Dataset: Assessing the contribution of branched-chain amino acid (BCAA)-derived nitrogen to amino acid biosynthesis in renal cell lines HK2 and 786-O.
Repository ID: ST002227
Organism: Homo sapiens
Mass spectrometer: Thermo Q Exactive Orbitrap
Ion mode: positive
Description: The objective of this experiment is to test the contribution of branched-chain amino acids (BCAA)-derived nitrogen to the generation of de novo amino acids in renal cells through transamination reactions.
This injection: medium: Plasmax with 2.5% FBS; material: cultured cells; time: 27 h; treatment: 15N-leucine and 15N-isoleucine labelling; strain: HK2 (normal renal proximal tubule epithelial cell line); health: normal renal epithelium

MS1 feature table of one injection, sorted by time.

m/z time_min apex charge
88.075 8.38 6.8e5 -
309.202 8.38 3.3e5 -
344.090 8.40 2.3e5 -
263.073 8.44 5.6e5 -
316.187 8.46 1.1e5 -
240.107 8.50 1.6e5 -
350.986 8.50 1.0e5 -
115.075 8.50 9.6e4 -
259.091 8.50 9.6e4 -
234.917 8.53 2.1e5 -
168.945 8.53 1.2e5 -
159.065 8.53 9.6e4 -
234.133 8.55 2.0e5 -
338.265 8.57 1.2e5 -
274.909 8.57 1.1e5 -
141.138 8.59 2.9e5 -
202.921 8.59 1.1e5 -
151.111 8.59 9.6e4 -
348.989 8.61 1.2e5 -
102.055 8.63 5.2e5 -
212.084 8.67 2.8e5 -
269.993 8.67 1.4e5 -
146.165 8.70 1.0e6 -
252.996 8.70 5.6e5 -
413.265 8.70 1.3e5 -
330.007 8.72 9.3e5 -
88.075 8.72 6.6e5 -
310.234 8.72 3.2e5 -
198.185 8.72 1.9e5 -
139.050 8.72 1.6e5 -
264.158 8.72 1.5e5 -
136.075 8.74 8.6e5 -
98.984 8.74 6.5e5 -
262.128 8.76 8.1e5 1
335.156 8.76 2.6e5 -
190.049 8.76 1.6e5 -
146.081 8.76 1.5e5 -
155.046 8.76 1.5e5 -
164.029 8.78 1.1e6 -
120.060 8.78 4.5e5 -
120.051 8.78 3.3e5 -
446.108 8.78 2.5e5 -
427.153 8.78 1.8e5 -
120.059 8.78 1.6e5 -
276.106 8.78 1.4e5 -
383.216 8.78 1.3e5 -
587.148 8.78 1.3e5 -
168.068 8.78 1.1e5 -
146.165 8.80 1.2e6 -
375.116 8.80 1.0e6 1
250.999 8.80 8.5e5 -
305.068 8.80 6.2e5 -
196.080 8.80 5.2e5 -
253.179 8.80 2.2e5 -
165.113 8.80 1.7e5 -
237.195 8.80 1.6e5 -
237.075 8.80 1.4e5 -
204.055 8.80 1.3e5 -
120.072 8.80 1.3e5 -
144.992 8.80 1.2e5 -
235.153 8.80 1.2e5 -
483.407 8.80 1.1e5 -
213.159 8.80 9.3e4 -
244.078 8.82 4.6e5 -
120.069 8.82 4.5e5 -
215.094 8.82 2.5e5 -
283.164 8.82 1.2e5 -
234.060 8.82 1.0e5 -
204.086 8.82 9.5e4 -
212.118 8.82 9.3e4 -
445.163 8.84 1.2e6 1
98.984 8.84 7.2e5 -
315.157 8.84 6.2e5 -
125.071 8.84 3.6e5 -
448.062 8.84 3.1e5 -
101.059 8.84 2.0e5 -
289.256 8.84 1.8e5 -
98.060 8.84 1.6e5 -
452.064 8.84 1.5e5 -
292.102 8.84 1.2e5 -
596.215 8.84 9.9e4 -
84.044 8.86 1.3e6 1
385.127 8.86 1.2e6 1
193.094 8.86 9.4e5 -
88.075 8.86 7.0e5 -
406.130 8.86 6.5e5 1
311.025 8.86 3.2e5 -
386.124 8.86 2.3e5 -
107.070 8.86 2.2e5 -
400.243 8.86 2.1e5 -
143.081 8.86 1.9e5 -
212.178 8.86 1.2e5 -
142.086 8.86 1.1e5 -
97.039 8.86 1.1e5 -
137.079 8.86 1.0e5 -
533.106 8.86 1.0e5 -
128.017 8.88 6.6e5 -
200.172 8.88 4.9e5 -
358.196 8.88 3.8e5 1
229.118 8.88 2.8e5 -
